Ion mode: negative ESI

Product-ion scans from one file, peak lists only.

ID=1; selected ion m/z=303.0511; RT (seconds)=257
m/z intensity
303.051 1.00

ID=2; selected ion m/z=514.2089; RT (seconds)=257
m/z intensity
514.209 1.00

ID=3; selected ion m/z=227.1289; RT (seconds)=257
m/z intensity
227.129 1.00

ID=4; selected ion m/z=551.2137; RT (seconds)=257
m/z intensity
551.214 1.00

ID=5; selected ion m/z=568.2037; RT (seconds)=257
m/z intensity
568.204 1.00

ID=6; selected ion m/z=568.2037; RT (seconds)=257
m/z intensity
61.988 1.00
202.079 0.03
568.202 0.04

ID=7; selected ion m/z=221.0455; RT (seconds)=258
m/z intensity
221.046 1.00

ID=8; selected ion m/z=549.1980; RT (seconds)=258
m/z intensity
549.198 1.00

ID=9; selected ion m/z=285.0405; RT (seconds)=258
m/z intensity
285.041 1.00

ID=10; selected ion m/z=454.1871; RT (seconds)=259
m/z intensity
454.187 1.00

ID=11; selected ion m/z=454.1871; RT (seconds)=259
m/z intensity
123.009 0.11
175.028 1.00
176.035 0.23
202.079 0.23
297.064 0.16
299.044 0.35
366.135 0.18
368.114 0.70
385.117 0.82
454.191 0.71

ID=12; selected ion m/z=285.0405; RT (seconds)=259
m/z intensity
202.079 0.03
285.041 1.00

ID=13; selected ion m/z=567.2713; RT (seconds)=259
m/z intensity
567.271 1.00

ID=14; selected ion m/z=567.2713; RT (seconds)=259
m/z intensity
123.009 0.20
429.130 0.17
498.204 0.53
567.271 1.00

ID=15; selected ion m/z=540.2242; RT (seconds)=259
m/z intensity
540.224 1.00

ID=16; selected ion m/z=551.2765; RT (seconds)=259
m/z intensity
551.277 1.00

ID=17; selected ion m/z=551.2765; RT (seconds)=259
m/z intensity
175.077 0.25
261.125 0.28
352.119 0.39
438.216 0.81
482.206 0.62
551.278 1.00

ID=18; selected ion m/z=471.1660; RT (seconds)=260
m/z intensity
471.166 1.00

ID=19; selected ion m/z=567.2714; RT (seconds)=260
m/z intensity
123.009 0.21
429.130 0.22
498.204 0.60
567.272 1.00

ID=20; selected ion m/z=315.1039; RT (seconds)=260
m/z intensity
315.104 1.00

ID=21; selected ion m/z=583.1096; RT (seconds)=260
m/z intensity
583.110 1.00

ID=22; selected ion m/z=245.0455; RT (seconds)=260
m/z intensity
245.046 1.00

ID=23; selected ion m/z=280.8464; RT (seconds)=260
m/z intensity
80.917 0.89
96.960 0.06
202.079 0.08
280.847 1.00

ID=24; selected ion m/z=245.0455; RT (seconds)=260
m/z intensity
217.051 0.07
245.046 1.00

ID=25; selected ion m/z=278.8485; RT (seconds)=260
m/z intensity
278.849 1.00
279.102 0.18

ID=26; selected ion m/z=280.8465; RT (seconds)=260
m/z intensity
80.917 0.13
202.079 0.05
280.847 1.00

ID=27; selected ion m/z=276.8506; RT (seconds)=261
m/z intensity
276.850 1.00

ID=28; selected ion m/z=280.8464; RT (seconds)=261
m/z intensity
80.917 0.14
202.079 0.04
280.847 1.00

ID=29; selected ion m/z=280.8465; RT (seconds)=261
m/z intensity
80.917 1.00
202.079 0.09
280.846 1.00

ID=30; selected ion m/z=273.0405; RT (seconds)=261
m/z intensity
273.041 1.00

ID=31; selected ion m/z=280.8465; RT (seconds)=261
m/z intensity
276.851 0.51
277.854 0.03
278.849 1.00
280.846 0.50

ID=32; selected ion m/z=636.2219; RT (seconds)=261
m/z intensity
636.222 1.00

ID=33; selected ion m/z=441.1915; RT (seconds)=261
m/z intensity
423.181 0.87
441.195 1.00

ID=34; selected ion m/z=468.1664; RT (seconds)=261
m/z intensity
468.166 1.00

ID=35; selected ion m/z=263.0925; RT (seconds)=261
m/z intensity
263.092 1.00

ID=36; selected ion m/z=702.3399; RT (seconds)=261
m/z intensity
304.167 0.12
440.183 0.20
564.199 0.15
633.270 0.73
702.340 1.00

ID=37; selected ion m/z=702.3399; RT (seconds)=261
m/z intensity
440.182 0.18
564.198 0.16
633.269 0.67
702.340 1.00

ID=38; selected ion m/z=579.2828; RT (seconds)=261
m/z intensity
579.283 1.00

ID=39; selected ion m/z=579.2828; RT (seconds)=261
m/z intensity
288.123 0.10
289.131 0.43
352.119 0.22
466.223 0.51
510.214 0.39
579.285 1.00

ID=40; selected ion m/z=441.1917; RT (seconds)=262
m/z intensity
423.181 1.00
441.192 0.99

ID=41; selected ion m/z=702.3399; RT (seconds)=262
m/z intensity
702.340 1.00

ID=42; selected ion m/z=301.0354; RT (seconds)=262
m/z intensity
301.035 1.00

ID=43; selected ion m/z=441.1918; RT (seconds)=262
m/z intensity
441.192 1.00

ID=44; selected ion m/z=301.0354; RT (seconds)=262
m/z intensity
273.040 0.13
301.035 1.00

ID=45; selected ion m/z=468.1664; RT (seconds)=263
m/z intensity
175.028 0.92
202.079 0.10
223.061 0.40
399.094 0.24
468.167 1.00

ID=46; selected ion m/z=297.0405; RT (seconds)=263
m/z intensity
297.040 1.00

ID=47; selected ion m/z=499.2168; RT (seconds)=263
m/z intensity
121.030 0.12
123.009 1.00
124.012 0.29
202.079 0.13
220.062 0.18
221.065 0.13
343.070 0.13
344.073 0.21
413.144 0.38

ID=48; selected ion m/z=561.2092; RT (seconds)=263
m/z intensity
61.988 1.00

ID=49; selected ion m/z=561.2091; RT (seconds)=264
m/z intensity
61.988 1.00

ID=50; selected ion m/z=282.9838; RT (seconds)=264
m/z intensity
202.079 0.03
282.984 1.00

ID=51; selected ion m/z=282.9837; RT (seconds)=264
m/z intensity
282.984 1.00

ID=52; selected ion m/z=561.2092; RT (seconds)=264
m/z intensity
61.988 1.00
202.079 0.05

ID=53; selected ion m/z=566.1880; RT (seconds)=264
m/z intensity
61.988 1.00
202.079 0.08

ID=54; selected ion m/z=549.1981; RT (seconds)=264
m/z intensity
549.198 1.00

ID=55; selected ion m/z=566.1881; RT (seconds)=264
m/z intensity
61.988 1.00
202.079 0.04
566.187 0.14

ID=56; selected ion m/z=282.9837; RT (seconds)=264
m/z intensity
202.079 0.03
282.984 1.00

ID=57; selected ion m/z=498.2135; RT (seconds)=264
m/z intensity
123.009 0.68
412.141 1.00

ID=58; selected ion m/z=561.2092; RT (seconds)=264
m/z intensity
61.988 1.00
202.079 0.04

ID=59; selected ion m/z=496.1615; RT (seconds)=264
m/z intensity
496.161 1.00

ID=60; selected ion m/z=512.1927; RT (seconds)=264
m/z intensity
496.162 0.42
497.165 0.12
498.167 0.02
498.214 1.00
499.217 0.32
500.220 0.07
512.193 0.49
